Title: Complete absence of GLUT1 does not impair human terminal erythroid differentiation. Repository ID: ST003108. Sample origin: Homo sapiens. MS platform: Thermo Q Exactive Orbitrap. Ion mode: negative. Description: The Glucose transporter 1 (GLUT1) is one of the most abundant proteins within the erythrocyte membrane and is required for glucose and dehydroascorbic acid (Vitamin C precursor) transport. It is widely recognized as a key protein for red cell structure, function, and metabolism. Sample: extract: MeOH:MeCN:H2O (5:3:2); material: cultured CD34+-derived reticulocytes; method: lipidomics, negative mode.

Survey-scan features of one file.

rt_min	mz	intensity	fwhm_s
4.63	447.1346	3.9e4	67
4.63	362.0448	2.1e4	19
4.63	495.2157	1.8e4	7
4.63	429.1243	2.1e4	21
4.63	266.1517	2.0e4	22
4.63	615.2978	1.8e4	7
4.63	169.8304	1.5e4	4
4.63	227.9896	1.4e4	5
4.63	329.1243	1.4e4	5
4.64	534.3543	1.7e4	3
4.64	179.0704	1.7e4	5
4.64	155.1067	1.4e4	4
4.65	231.1236	2.3e4	28
4.65	308.0068	1.8e4	30
4.65	287.1866	1.7e4	12
4.65	139.0753	1.6e4	4
4.65	169.0497	1.5e4	8
4.65	207.0695	1.5e4	8
4.65	481.3023	1.4e4	4
4.66	145.8642	4.0e4	4
4.66	209.0852	3.4e4	65
4.66	375.1665	2.0e4	30
4.66	299.2230	1.8e4	28
4.66	347.1714	1.8e4	10
4.66	223.9844	1.7e4	3
4.66	649.0099	1.6e4	6
4.66	297.1709	1.6e4	5
4.66	375.2019	1.5e4	4
4.67	375.1815	8.1e4	74
4.67	287.1139	3.5e4	67
4.67	283.1554	2.3e4	26
4.67	335.0259	2.2e4	31
4.67	551.0326	2.2e4	25
4.67	269.1761	2.0e4	9
4.67	166.9928	7.5e4	92
4.67	465.1267	1.6e4	3
4.67	330.2918	1.5e4	4
4.67	172.0970	1.4e4	7
4.68	355.2857	1.8e4	24
4.68	357.2285	1.6e4	5
4.69	341.1610	2.0e4	11
4.69	285.0981	1.8e4	8
4.70	257.9473	4.1e4	28
4.70	187.0605	3.3e4	79
4.70	195.8505	2.5e4	54
4.70	227.0227	1.8e4	6
4.70	471.2604	1.6e4	5
4.70	229.0715	1.6e4	11
4.70	248.8177	1.6e4	5
4.70	167.9385	1.5e4	3
4.71	377.0860	2.7e4	4
4.71	171.8878	9.7e4	55
4.71	145.8645	4.3e4	4
4.71	214.9033	4.1e4	33
4.71	155.9101	3.8e4	68
4.71	157.9073	3.1e4	57
4.71	301.1661	2.5e4	69
4.71	245.1394	2.4e4	70
4.71	317.1244	2.3e4	53
4.71	249.8168	2.0e4	28
4.71	220.9202	1.9e4	3
4.71	176.9595	1.8e4	22
4.71	237.9733	1.6e4	9
4.71	375.2937	1.5e4	3
4.72	193.8534	1.1e5	67
4.72	244.9652	9.3e4	41
4.72	220.8727	9.1e4	73
4.72	237.9502	7.9e4	31
4.72	195.9326	7.5e4	7
4.72	146.8624	6.1e4	73
4.72	213.9259	6.0e4	76
4.72	187.8840	5.6e4	72
4.72	222.9517	5.1e4	11
4.72	186.8862	4.7e4	46
4.72	168.9133	4.3e4	5
4.72	179.9547	4.3e4	4
4.72	188.8831	3.3e4	39
4.72	239.9456	2.8e4	44
4.72	1158.1710	2.7e4	61
4.72	194.8771	2.1e4	3
4.72	199.9013	2.0e4	3
4.72	247.8199	1.8e4	9
4.72	172.8828	1.5e4	3
4.73	219.9772	1.3e5	5
4.73	192.8557	1.2e5	73
4.73	174.8279	1.1e5	3
4.73	212.9270	9.2e4	44
4.73	144.8653	8.5e4	74
4.73	176.9802	6.8e4	5
4.73	194.9551	6.0e4	4
4.73	236.9918	5.8e4	3
4.73	341.1093	5.7e4	5
4.73	213.9055	5.6e4	31
4.73	244.8967	5.0e4	10
4.73	204.9241	5.0e4	3
4.73	203.9995	4.2e4	5
4.73	214.9237	4.2e4	8
4.73	176.8254	4.1e4	3
4.73	199.8492	3.8e4	3
4.73	178.9775	3.5e4	5
4.73	177.9049	3.3e4	3
4.73	197.9296	2.9e4	7
4.73	215.9015	2.7e4	46
4.73	219.8753	2.7e4	11
4.73	194.8528	2.6e4	70
4.73	337.2367	2.2e4	18
4.73	179.9019	2.1e4	3
4.73	206.9213	2.1e4	2
4.73	175.9617	2.0e4	4
4.73	169.8335	1.9e4	2
4.73	393.9626	1.8e4	2
4.73	411.9360	1.7e4	2
4.73	152.9356	1.6e4	3
4.73	157.0348	1.5e4	3
4.74	238.9687	9.9e4	16
4.74	197.8516	7.9e4	4
4.74	195.8546	6.4e4	3
4.74	220.9957	5.0e4	3
4.74	271.9409	4.9e4	4
4.74	231.9433	4.0e4	7
4.74	190.9854	3.5e4	6
4.74	434.2187	3.3e4	12
4.74	171.8844	3.0e4	7
4.74	295.8202	2.8e4	2
4.74	392.9652	2.8e4	3
4.74	211.9190	2.8e4	4
4.74	202.9869	2.6e4	3
4.74	322.8390	2.6e4	2
4.74	132.8667	2.5e4	3
4.74	174.9537	2.3e4	5
4.74	301.9811	2.0e4	2
4.74	292.9348	1.9e4	3
4.74	293.9326	1.8e4	2
4.74	187.8742	1.7e4	2
4.74	201.8476	1.6e4	2
4.74	410.9382	1.5e4	2
4.74	289.9027	1.5e4	2
4.75	316.9791	1.4e5	3
4.75	299.0065	1.0e5	3
4.75	317.9765	8.0e4	3
4.75	283.0289	7.4e4	3
4.75	381.0096	5.1e4	3
4.75	318.9740	4.7e4	3
4.75	365.0319	3.3e4	2
4.75	319.9535	3.0e4	3
4.75	463.0130	2.4e4	2
4.75	274.9622	2.1e4	2
4.75	356.9651	2.1e4	2
4.75	148.9692	1.8e4	3
4.75	387.0266	1.3e5	3
4.75	398.9822	8.7e4	2
4.75	168.0018	5.4e4	4
4.75	280.9787	4.8e4	2
4.75	480.9856	4.4e4	2
4.75	185.9105	4.4e4	10
4.75	362.9822	3.6e4	2
4.75	180.9229	3.6e4	4
4.75	390.0013	3.4e4	2
4.75	400.9771	3.3e4	2
4.75	399.9795	3.2e4	3
4.75	481.9835	2.5e4	2
4.75	240.9784	2.5e4	2
4.75	198.9750	2.2e4	2
4.75	320.9716	1.9e4	2
4.75	365.9564	1.7e4	2
4.75	374.9380	1.6e4	2
4.75	270.9429	1.6e4	2
4.76	282.9485	6.1e4	2
4.76	181.9370	5.1e4	2
4.76	469.0294	4.3e4	8
4.76	305.0599	4.0e4	2
4.76	345.0159	3.5e4	6
4.76	288.8977	3.4e4	2
4.76	225.9942	3.3e4	2
4.76	154.9464	3.0e4	2
4.76	285.9230	2.9e4	2
4.76	172.9572	2.8e4	3
4.76	144.0268	2.7e4	2
4.76	307.9981	2.6e4	2
4.76	182.9208	2.4e4	4
4.76	263.0128	2.2e4	3
4.76	244.9528	1.8e4	7
4.76	174.0012	1.8e4	3
4.76	171.0266	1.8e4	2
4.76	387.0627	1.8e4	3
4.76	320.9975	1.7e4	2
4.76	196.9938	1.6e4	2
4.76	427.0187	1.4e4	5
4.76	183.0040	3.0e4	13
4.76	236.9160	3.0e4	2
4.76	181.0088	1.9e4	7
4.76	460.2448	1.8e4	5
4.77	160.9729	5.4e4	11
4.77	176.9486	3.4e4	2
4.77	201.8923	3.3e4	2
4.77	174.9332	2.7e4	6
4.77	156.9420	2.6e4	3
4.77	178.9442	1.3e4	2
4.77	227.9896	1.3e4	7
4.78	199.8966	6.7e4	3
